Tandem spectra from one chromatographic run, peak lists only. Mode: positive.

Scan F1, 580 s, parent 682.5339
mz_array = [682.531, 680.470, 227.197, 679.519, 569.331, 180.112, 117.089, 597.932, 292.229, 169.103, 310.312, 561.945, 157.120, 175.136]
intensity_array = [1.00, 0.25, 0.21, 0.20, 0.19, 0.18, 0.16, 0.16, 0.15, 0.14, 0.14, 0.14, 0.13, 0.12]

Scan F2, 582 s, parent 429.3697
mz_array = [165.090, 429.368, 427.298, 205.123, 371.212, 289.209, 97.061, 175.112, 176.118, 191.114, 411.351, 219.139, 261.190, 163.109]
intensity_array = [1.00, 0.83, 0.43, 0.33, 0.29, 0.27, 0.24, 0.18, 0.18, 0.15, 0.15, 0.15, 0.15, 0.14]

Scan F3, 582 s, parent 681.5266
mz_array = [681.517, 679.516, 625.380, 597.954, 665.533, 324.153, 215.126, 679.451, 677.394, 155.105, 311.261, 311.290, 539.246, 334.191]
intensity_array = [1.00, 0.51, 0.32, 0.30, 0.30, 0.26, 0.25, 0.19, 0.18, 0.17, 0.15, 0.15, 0.15, 0.14]

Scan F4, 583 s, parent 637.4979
mz_array = [637.503, 175.139, 325.312, 635.496, 600.547, 353.232, 313.278, 351.185, 601.480, 312.262, 355.283, 634.378, 635.390, 228.740]
intensity_array = [1.00, 0.08, 0.05, 0.04, 0.04, 0.04, 0.03, 0.03, 0.03, 0.02, 0.02, 0.02, 0.01, 0.01]

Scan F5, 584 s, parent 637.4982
mz_array = [637.504, 168.074, 111.112, 230.046, 400.297, 201.115, 251.190, 165.102, 217.195, 177.143, 173.148, 355.171, 559.467, 283.270]
intensity_array = [1.00, 0.05, 0.05, 0.04, 0.04, 0.04, 0.04, 0.04, 0.03, 0.03, 0.03, 0.03, 0.03, 0.03]

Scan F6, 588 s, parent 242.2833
mz_array = [242.287, 225.130, 177.169, 200.200, 209.112]
intensity_array = [1.00, 0.12, 0.09, 0.08, 0.05]

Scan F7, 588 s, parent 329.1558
mz_array = [329.157, 83.088, 309.065, 227.091, 265.251, 269.918, 284.895, 293.219, 327.172, 281.897, 269.145, 197.080, 210.897, 213.111]
intensity_array = [1.00, 0.17, 0.17, 0.14, 0.14, 0.13, 0.13, 0.13, 0.12, 0.12, 0.11, 0.11, 0.10, 0.09]

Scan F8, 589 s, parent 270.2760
mz_array = [135.119, 168.144, 228.237, 153.088, 213.109, 237.074, 240.229, 230.137]
intensity_array = [1.00, 0.51, 0.40, 0.39, 0.33, 0.28, 0.26, 0.20]

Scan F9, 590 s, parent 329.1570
mz_array = [329.160, 109.065, 101.059, 261.074, 313.175, 244.108, 168.182, 271.282, 327.256, 327.286, 284.146, 252.982, 283.151, 270.271]
intensity_array = [1.00, 0.16, 0.15, 0.14, 0.14, 0.13, 0.12, 0.11, 0.10, 0.10, 0.09, 0.08, 0.08, 0.06]

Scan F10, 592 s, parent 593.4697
mz_array = [593.465, 572.517, 282.250, 295.182, 262.249, 327.335, 407.237, 309.327, 176.132, 295.262, 203.125, 507.274, 311.306, 293.281]
intensity_array = [1.00, 0.17, 0.12, 0.12, 0.11, 0.11, 0.11, 0.10, 0.09, 0.08, 0.08, 0.07, 0.07, 0.06]

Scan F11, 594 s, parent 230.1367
mz_array = [189.121, 188.066, 167.067, 211.119, 200.956, 190.908]
intensity_array = [1.00, 0.94, 0.92, 0.76, 0.39, 0.17]

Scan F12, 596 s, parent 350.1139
mz_array = [268.061, 309.086, 270.061, 311.086, 269.061, 227.032, 310.088, 251.031, 228.017, 229.017, 231.015, 186.991, 245.051, 211.004]
intensity_array = [1.00, 0.89, 0.24, 0.20, 0.11, 0.10, 0.10, 0.08, 0.06, 0.05, 0.05, 0.03, 0.03, 0.03]

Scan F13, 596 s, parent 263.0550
mz_array = [181.004, 204.019, 144.984, 179.038, 206.013, 205.104, 191.996, 203.090, 185.093, 139.975, 206.034, 208.218]
intensity_array = [1.00, 0.85, 0.33, 0.26, 0.18, 0.17, 0.17, 0.15, 0.11, 0.11, 0.07, 0.05]

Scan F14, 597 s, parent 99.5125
mz_array = [87.003, 97.008, 92.948]
intensity_array = [1.00, 0.94, 0.67]

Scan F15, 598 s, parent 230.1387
mz_array = [230.139, 165.965, 183.974, 213.109, 207.033, 89.062, 178.847, 124.088, 206.974]
intensity_array = [1.00, 0.06, 0.06, 0.06, 0.03, 0.03, 0.03, 0.01, 0.01]

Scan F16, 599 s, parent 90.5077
mz_array = [87.004, 84.001, 88.003]
intensity_array = [1.00, 0.24, 0.22]

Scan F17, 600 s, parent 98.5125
mz_array = [87.005, 90.949, 97.011, 78.002, 89.001, 84.946]
intensity_array = [1.00, 0.47, 0.22, 0.20, 0.18, 0.11]

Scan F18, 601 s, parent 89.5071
mz_array = [87.004, 81.934, 77.999, 77.926, 86.006]
intensity_array = [1.00, 0.04, 0.03, 0.03, 0.01]

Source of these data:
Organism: Homo sapiens
Mass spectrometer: maXis
Study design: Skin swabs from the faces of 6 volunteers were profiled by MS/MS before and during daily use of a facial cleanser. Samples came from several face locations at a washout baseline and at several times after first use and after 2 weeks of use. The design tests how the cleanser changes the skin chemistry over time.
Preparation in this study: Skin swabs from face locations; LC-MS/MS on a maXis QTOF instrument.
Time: day 14, 4 hours after use
Material: facial skin swab
Treatment: Colgate facial cleanser
Study: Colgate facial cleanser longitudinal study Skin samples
